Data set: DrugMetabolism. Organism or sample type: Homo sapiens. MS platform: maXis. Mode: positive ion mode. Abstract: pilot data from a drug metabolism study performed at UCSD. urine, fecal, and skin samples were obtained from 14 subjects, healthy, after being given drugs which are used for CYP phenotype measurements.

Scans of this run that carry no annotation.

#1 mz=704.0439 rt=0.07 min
644.011	100
645.019	15

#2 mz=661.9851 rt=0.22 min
133.991	10
312.954	13
382.913	10
496.863	7
510.840	8
536.946	17
555.743	7
558.828	5
599.981	6
622.023	23
644.867	7
659.985	100

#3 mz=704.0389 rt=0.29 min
644.009	100
645.014	17

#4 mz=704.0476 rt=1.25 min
642.996	5
644.012	100
645.021	15
646.014	11

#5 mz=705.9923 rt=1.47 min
644.010	100
645.013	27

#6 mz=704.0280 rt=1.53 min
644.012	100
645.014	24

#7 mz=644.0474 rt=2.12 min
132.985	74
242.033	53
334.112	100
493.926	84
518.782	50
537.815	82
616.502	89

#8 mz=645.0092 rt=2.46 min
264.914	12
282.953	13
407.000	10
455.266	14
466.834	10
467.746	11
500.959	14
501.827	8
576.808	11
621.774	10
645.016	100

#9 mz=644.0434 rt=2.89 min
140.976	92
206.921	74
288.917	49
344.872	87
373.197	97
378.964	92
382.858	87
386.874	87
395.105	69
402.778	85
410.900	59
422.871	54
460.788	62
499.905	62
558.862	51
565.072	62
566.109	100
641.507	74

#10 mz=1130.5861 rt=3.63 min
138.060	29
168.066	27
204.088	100
274.094	42
366.146	47
951.735	31
971.772	30
1013.344	26
1033.047	25
1037.242	28
1042.622	25
1051.052	39
1097.405	33
1112.912	25
1122.721	25
1126.068	26
1127.669	24
1128.699	47

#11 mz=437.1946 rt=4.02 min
198.957	9
278.913	12
311.217	8
325.295	6
334.872	5
334.954	11
336.876	7
338.827	6
355.151	7
357.930	6
377.981	13
437.197	100

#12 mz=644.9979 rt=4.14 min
80.951	64
208.174	69
412.836	69
429.893	62
474.907	82
483.241	64
507.016	46
522.760	82
531.932	56
539.798	85
560.028	49
606.144	100
